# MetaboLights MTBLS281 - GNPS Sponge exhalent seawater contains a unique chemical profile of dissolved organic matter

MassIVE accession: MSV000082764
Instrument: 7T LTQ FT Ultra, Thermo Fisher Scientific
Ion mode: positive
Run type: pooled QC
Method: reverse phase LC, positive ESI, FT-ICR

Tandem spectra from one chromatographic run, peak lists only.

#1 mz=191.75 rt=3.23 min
{"MZ": [81.004, 95.103, 118.997, 119.841, 131.078, 131.831, 133.102, 135.034, 135.968, 145.039, 145.961, 147.108, 148.047, 149.022, 149.913, 151.095, 159.044, 159.937, 162.142, 163.175, 164.059, 172.114, 173.021, 174.018, 174.969, 177.098, 183.212], "relInt": [3, 3, 18, 5, 9, 7, 9, 3, 11, 15, 19, 9, 12, 18, 24, 6, 7, 16, 3, 23, 14, 3, 52, 100, 15, 4, 4]}

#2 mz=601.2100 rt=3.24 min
{"MZ": [382.207, 382.906, 399.096, 521.061, 539.330, 540.055, 555.109, 556.120, 557.181, 558.162, 564.981, 565.884, 566.970, 577.078, 579.616, 581.280, 583.065, 583.844, 584.424], "relInt": [3, 3, 4, 4, 15, 5, 5, 4, 26, 5, 11, 4, 3, 3, 4, 3, 100, 5, 16]}

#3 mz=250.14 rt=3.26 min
{"MZ": [168.976, 176.014, 190.054, 201.053, 204.079, 205.036, 206.060, 214.145, 222.051, 232.088, 232.977], "relInt": [19, 3, 5, 11, 9, 3, 11, 4, 5, 100, 9]}

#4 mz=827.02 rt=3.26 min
{"MZ": [338.223, 358.229, 383.940, 384.885, 433.325, 590.330, 594.433, 649.328, 654.268, 678.980, 688.841, 697.023, 702.752, 710.440, 724.372, 763.578, 764.196, 771.931, 773.574, 778.632, 782.284, 783.134, 791.049, 795.471, 796.364, 808.094, 809.163, 809.879], "relInt": [10, 13, 19, 11, 11, 11, 11, 15, 16, 14, 13, 28, 16, 19, 21, 14, 10, 17, 14, 11, 29, 66, 11, 12, 11, 59, 100, 12]}

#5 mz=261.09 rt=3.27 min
{"MZ": [171.972, 189.043, 200.113, 201.039, 202.117, 214.012, 215.059, 215.982, 217.055, 218.102, 219.014, 225.099, 230.050, 233.029, 240.097, 242.116, 243.058, 243.919, 251.777], "relInt": [56, 4, 4, 6, 4, 3, 23, 6, 8, 3, 20, 3, 4, 8, 6, 15, 60, 100, 4]}

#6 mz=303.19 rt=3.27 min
{"MZ": [101.961, 129.937, 132.087, 148.073, 158.053, 180.057, 198.133, 216.092, 218.110, 229.005, 240.030, 241.196, 242.241, 242.951, 244.097, 255.172, 257.025, 258.222, 259.109, 260.200, 267.136, 268.126, 270.983, 275.164, 276.155, 284.190, 285.039, 286.104], "relInt": [8, 9, 4, 7, 4, 4, 4, 8, 4, 5, 4, 6, 6, 10, 15, 5, 24, 15, 14, 6, 10, 9, 7, 6, 4, 11, 100, 43]}

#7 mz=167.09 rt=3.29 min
{"MZ": [111.001, 119.927, 120.938, 124.898, 139.963, 148.924, 149.961], "relInt": [11, 14, 100, 6, 3, 11, 7]}

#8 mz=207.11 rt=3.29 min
{"MZ": [136.050, 138.974, 147.882, 151.025, 158.999, 160.977, 161.896, 163.034, 164.059, 165.001, 166.051, 176.051, 178.930, 183.194, 188.963, 190.012, 197.963], "relInt": [5, 4, 5, 5, 3, 24, 11, 16, 5, 11, 5, 7, 23, 4, 100, 17, 14]}

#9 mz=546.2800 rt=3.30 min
{"MZ": [398.072, 415.291, 440.034, 456.981, 484.166, 485.006, 500.046, 501.135, 502.153, 503.290, 510.101, 510.885, 518.280, 528.036, 529.094, 537.003], "relInt": [4, 3, 4, 3, 13, 4, 9, 5, 19, 4, 13, 15, 4, 100, 38, 9]}

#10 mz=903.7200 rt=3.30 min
{"MZ": [398.364, 401.020, 414.879, 485.040, 542.234, 565.073, 568.174, 573.113, 595.520, 625.437, 674.884, 682.278, 685.233, 687.261, 698.279, 707.609, 710.030, 753.377, 754.231, 758.748, 795.210, 841.529, 859.204, 867.476, 872.405, 885.015, 885.769, 886.416], "relInt": [16, 15, 29, 9, 11, 13, 12, 11, 33, 33, 33, 9, 17, 12, 9, 34, 11, 23, 22, 11, 10, 17, 11, 36, 40, 100, 24, 20]}

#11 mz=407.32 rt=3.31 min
{"MZ": [274.248, 277.990, 303.320, 317.105, 318.207, 319.288, 326.986, 335.215, 343.027, 345.155, 346.238, 346.992, 361.231, 362.115, 363.239, 364.222, 371.161, 372.190, 379.263, 389.087, 390.050], "relInt": [3, 3, 3, 4, 3, 3, 6, 3, 5, 5, 4, 5, 11, 13, 23, 8, 14, 10, 4, 100, 56]}

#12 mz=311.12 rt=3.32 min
{"MZ": [249.085, 251.114, 265.110, 265.999, 267.043, 268.072, 275.000, 275.927, 281.088, 283.129, 292.262, 293.031, 294.039], "relInt": [5, 4, 13, 6, 10, 3, 8, 3, 4, 3, 5, 100, 20]}
